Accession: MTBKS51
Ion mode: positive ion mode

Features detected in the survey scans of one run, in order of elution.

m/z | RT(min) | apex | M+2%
575.413 | 16.24 | 5.2e1 | -
444.341 | 16.24 | 4.7e1 | -
383.325 | 16.24 | 3.7e1 | -
588.539 | 16.24 | 1.2e2 | -
520.477 | 16.24 | 1.1e2 | -
477.409 | 16.24 | 1.1e2 | -
519.454 | 16.24 | 9.7e1 | -
610.615 | 16.24 | 9.3e1 | -
478.431 | 16.24 | 9.1e1 | -
533.474 | 16.24 | 8.9e1 | -
579.566 | 16.24 | 8.8e1 | -
473.363 | 16.24 | 8.4e1 | -
659.516 | 16.24 | 8.0e1 | -
502.412 | 16.24 | 7.8e1 | -
746.563 | 16.24 | 7.7e1 | -
647.595 | 16.24 | 7.4e1 | -
439.390 | 16.24 | 7.1e1 | -
474.397 | 16.24 | 5.3e1 | -
716.561 | 16.24 | 5.2e1 | -
596.509 | 16.24 | 5.0e1 | -
186.981 | 16.24 | 4.7e1 | -
392.309 | 16.24 | 4.4e1 | -
625.646 | 16.24 | 3.9e1 | -
527.532 | 16.24 | 3.9e1 | -
738.624 | 16.24 | 3.5e1 | -
413.378 | 16.24 | 3.3e1 | -
487.380 | 16.25 | 1.1e2 | -
585.488 | 16.25 | 9.2e1 | -
545.460 | 16.25 | 9.0e1 | -
492.443 | 16.25 | 8.6e1 | -
703.562 | 16.25 | 7.7e1 | -
411.356 | 16.25 | 7.5e1 | -
354.295 | 16.25 | 5.9e1 | -
412.382 | 16.25 | 4.4e1 | -
432.349 | 16.25 | 3.6e1 | -
557.458 | 16.26 | 1.1e2 | -
435.365 | 16.26 | 9.7e1 | -
561.506 | 16.26 | 9.3e1 | -
636.638 | 16.26 | 8.8e1 | -
469.372 | 16.26 | 5.9e1 | -
707.485 | 16.26 | 4.6e1 | -
610.506 | 16.26 | 4.3e1 | -
593.568 | 16.27 | 1.1e2 | -
513.406 | 16.27 | 1.0e2 | -
684.599 | 16.27 | 9.2e1 | -
525.509 | 16.27 | 8.7e1 | -
544.473 | 16.27 | 8.1e1 | -
394.344 | 16.27 | 6.8e1 | -
668.592 | 16.27 | 6.5e1 | -
672.637 | 16.27 | 6.5e1 | -
470.463 | 16.27 | 5.1e1 | -
389.284 | 16.27 | 4.4e1 | -
223.990 | 16.27 | 3.7e1 | -
834.640 | 16.27 | 3.1e1 | -
537.504 | 16.28 | 1.2e2 | -
526.535 | 16.28 | 7.4e1 | -
663.468 | 16.28 | 6.3e1 | -
630.482 | 16.28 | 5.5e1 | -
706.708 | 16.28 | 3.9e1 | -
621.414 | 16.28 | 3.8e1 | -
927.247 | 16.28 | 3.1e1 | -
424.373 | 16.29 | 1.2e2 | -
568.581 | 16.29 | 1.1e2 | -
503.423 | 16.29 | 1.0e2 | -
587.513 | 16.29 | 9.8e1 | -
656.574 | 16.29 | 8.9e1 | -
621.604 | 16.29 | 8.9e1 | -
439.396 | 16.29 | 7.4e1 | -
367.308 | 16.29 | 7.0e1 | -
397.341 | 16.29 | 6.0e1 | -
368.313 | 16.29 | 5.6e1 | -
624.539 | 16.29 | 5.3e1 | -
243.890 | 16.29 | 4.1e1 | -
611.186 | 16.29 | 3.9e1 | -
500.508 | 16.29 | 3.2e1 | -
630.583 | 16.29 | 1.1e2 | -
554.563 | 16.29 | 1.0e2 | -
642.214 | 16.29 | 1.0e2 | -
465.411 | 16.29 | 9.9e1 | -
634.627 | 16.29 | 9.8e1 | -
449.373 | 16.29 | 9.7e1 | -
495.458 | 16.29 | 9.1e1 | -
541.442 | 16.29 | 8.6e1 | -
507.461 | 16.29 | 8.5e1 | -
490.421 | 16.29 | 8.0e1 | -
408.363 | 16.29 | 7.8e1 | -
422.367 | 16.29 | 7.5e1 | -
540.434 | 16.29 | 7.0e1 | -
645.574 | 16.29 | 6.9e1 | -
363.285 | 16.29 | 5.3e1 | -
509.464 | 16.30 | 1.0e2 | -
630.198 | 16.30 | 8.8e1 | -
598.511 | 16.30 | 8.5e1 | -
670.596 | 16.30 | 7.6e1 | -
427.384 | 16.30 | 5.8e1 | -
371.105 | 16.30 | 4.7e1 | -
628.541 | 16.31 | 1.1e2 | -
626.550 | 16.31 | 8.6e1 | -
561.504 | 16.31 | 8.5e1 | -
453.407 | 16.31 | 8.1e1 | -
597.516 | 16.31 | 7.5e1 | -
397.332 | 16.31 | 5.9e1 | -
625.541 | 16.31 | 5.5e1 | -
182.963 | 16.31 | 4.2e1 | -
215.126 | 16.31 | 3.3e1 | -
112.087 | 16.31 | 3.1e1 | -
571.472 | 16.32 | 1.2e2 | -
513.413 | 16.32 | 1.1e2 | -
969.660 | 16.32 | 5.8e1 | -
663.639 | 16.32 | 5.2e1 | -
412.387 | 16.32 | 4.9e1 | -
406.350 | 16.32 | 4.2e1 | -
398.370 | 16.32 | 4.0e1 | -
359.237 | 16.32 | 3.7e1 | -
382.334 | 16.32 | 3.6e1 | -
560.507 | 16.33 | 1.1e2 | -
475.395 | 16.33 | 9.4e1 | -
391.290 | 16.33 | 9.4e1 | -
455.388 | 16.33 | 9.3e1 | -
648.630 | 16.33 | 9.1e1 | -
466.422 | 16.33 | 8.9e1 | -
273.170 | 16.33 | 6.7e1 | -
102.084 | 16.33 | 6.5e1 | -
498.503 | 16.33 | 6.2e1 | -
460.370 | 16.33 | 5.5e1 | -
493.447 | 16.34 | 8.9e1 | -
415.301 | 16.34 | 7.8e1 | -
607.598 | 16.34 | 7.8e1 | -
641.545 | 16.34 | 6.1e1 | -
457.348 | 16.34 | 5.4e1 | -
666.685 | 16.34 | 4.6e1 | -
705.524 | 16.34 | 4.4e1 | -
719.424 | 16.34 | 4.1e1 | -
725.603 | 16.34 | 3.9e1 | -
384.359 | 16.34 | 3.8e1 | -
568.573 | 16.34 | 1.2e2 | -
521.470 | 16.34 | 1.1e2 | -
540.545 | 16.34 | 9.9e1 | -
577.547 | 16.34 | 9.8e1 | -
596.596 | 16.34 | 9.6e1 | -
443.334 | 16.34 | 9.2e1 | -
575.521 | 16.34 | 8.0e1 | -
433.352 | 16.34 | 7.1e1 | -
448.380 | 16.34 | 6.4e1 | -
707.507 | 16.34 | 4.5e1 | -
704.554 | 16.34 | 3.8e1 | -
556.572 | 16.34 | 3.7e1 | -
527.533 | 16.34 | 3.6e1 | -
514.529 | 16.34 | 3.5e1 | -
591.551 | 16.35 | 1.0e2 | -
399.315 | 16.35 | 9.4e1 | -
464.418 | 16.35 | 8.5e1 | -
545.473 | 16.35 | 8.4e1 | -
700.562 | 16.35 | 6.9e1 | -
686.542 | 16.35 | 6.8e1 | -
502.419 | 16.35 | 6.6e1 | -
394.338 | 16.35 | 6.2e1 | -
555.563 | 16.35 | 5.2e1 | -
407.332 | 16.35 | 4.9e1 | -
655.281 | 16.35 | 4.6e1 | -
322.292 | 16.35 | 4.1e1 | -
702.553 | 16.36 | 1.1e2 | -
510.491 | 16.36 | 1.1e2 | -
527.432 | 16.36 | 1.0e2 | -
610.618 | 16.36 | 9.7e1 | -
461.377 | 16.36 | 9.5e1 | -
515.422 | 16.36 | 8.7e1 | -
585.501 | 16.36 | 8.0e1 | -
964.726 | 16.36 | 7.5e1 | -
969.674 | 16.36 | 7.5e1 | -
467.432 | 16.36 | 7.3e1 | -
146.982 | 16.36 | 7.1e1 | -
655.542 | 16.36 | 7.1e1 | -
462.404 | 16.36 | 6.2e1 | -
934.708 | 16.36 | 5.1e1 | -
355.297 | 16.36 | 5.1e1 | -
610.190 | 16.36 | 5.0e1 | -
103.956 | 16.36 | 5.0e1 | -
420.350 | 16.36 | 4.4e1 | -
727.619 | 16.36 | 4.0e1 | -
413.379 | 16.36 | 3.7e1 | -
496.462 | 16.37 | 1.2e2 | -
588.546 | 16.37 | 1.1e2 | -
920.700 | 16.37 | 1.1e2 | -
546.494 | 16.37 | 1.1e2 | -
517.439 | 16.37 | 8.8e1 | -
543.445 | 16.37 | 8.6e1 | -
644.512 | 16.37 | 6.6e1 | -
696.630 | 16.37 | 6.4e1 | -
497.483 | 16.37 | 6.3e1 | -
692.690 | 16.37 | 5.0e1 | -
497.381 | 16.37 | 3.9e1 | -
922.686 | 16.37 | 3.3e1 | -
635.427 | 16.37 | 3.2e1 | -
452.400 | 16.38 | 1.1e2 | -
601.513 | 16.38 | 1.0e2 | -
479.424 | 16.38 | 9.8e1 | -
476.408 | 16.38 | 8.1e1 | -
544.478 | 16.38 | 7.5e1 | -
434.373 | 16.38 | 6.0e1 | -
